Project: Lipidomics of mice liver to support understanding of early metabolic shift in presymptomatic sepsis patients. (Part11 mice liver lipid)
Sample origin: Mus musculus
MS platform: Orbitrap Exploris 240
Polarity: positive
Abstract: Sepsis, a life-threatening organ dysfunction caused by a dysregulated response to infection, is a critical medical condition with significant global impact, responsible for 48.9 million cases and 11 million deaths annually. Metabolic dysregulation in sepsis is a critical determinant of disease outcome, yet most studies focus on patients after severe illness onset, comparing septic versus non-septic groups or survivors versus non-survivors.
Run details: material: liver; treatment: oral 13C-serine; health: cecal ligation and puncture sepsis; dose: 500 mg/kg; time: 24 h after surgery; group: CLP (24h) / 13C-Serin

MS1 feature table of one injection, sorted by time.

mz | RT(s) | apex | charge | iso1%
929.512 | 343 | 1.7e5 | - | -
873.481 | 343 | 1.6e5 | 1 | 55
806.495 | 343 | 1.5e5 | 1 | 81
394.316 | 343 | 1.3e5 | - | -
203.081 | 343 | 1.3e5 | - | -
742.244 | 344 | 4.1e5 | 1 | 62
857.515 | 344 | 2.9e5 | - | -
742.538 | 344 | 1.3e5 | - | -
689.181 | 344 | 9.6e5 | 1 | 47
812.523 | 344 | 5.9e5 | 1 | 55
836.199 | 344 | 2.7e5 | 3 | 91
837.199 | 345 | 2.0e5 | 1 | 81
752.521 | 345 | 1.9e5 | 1 | 49
864.231 | 345 | 1.3e5 | - | -
733.799 | 346 | 1.4e5 | - | -
826.536 | 346 | 1.3e5 | - | -
557.457 | 346 | 1.8e5 | 1 | 37
912.197 | 350 | 4.5e5 | 1 | 79
940.228 | 350 | 2.8e5 | - | -
941.230 | 350 | 2.8e5 | 1 | 76
968.260 | 350 | 2.5e5 | 1 | 96
689.559 | 351 | 6.1e5 | 1 | 45
810.528 | 351 | 2.5e5 | 1 | 69
654.247 | 352 | 2.5e5 | 1 | 63
861.549 | 354 | 2.2e5 | 1 | 50
878.575 | 354 | 6.8e5 | 1 | 58
883.531 | 354 | 1.7e5 | 1 | 44
601.519 | 354 | 1.3e5 | - | -
517.903 | 355 | 2.1e5 | 2 | 57
814.537 | 355 | 1.2e5 | 1 | 60
762.180 | 358 | 5.4e5 | 1 | 67
790.211 | 359 | 3.0e5 | 1 | 71
593.157 | 360 | 1.4e5 | 1 | 57
557.456 | 362 | 2.2e5 | - | -
620.525 | 362 | 1.6e5 | - | -
528.411 | 362 | 1.3e5 | - | -
704.515 | 363 | 2.3e5 | - | -
972.390 | 363 | 2.1e5 | - | -
832.487 | 363 | 1.7e5 | - | -
496.421 | 363 | 1.5e5 | - | -
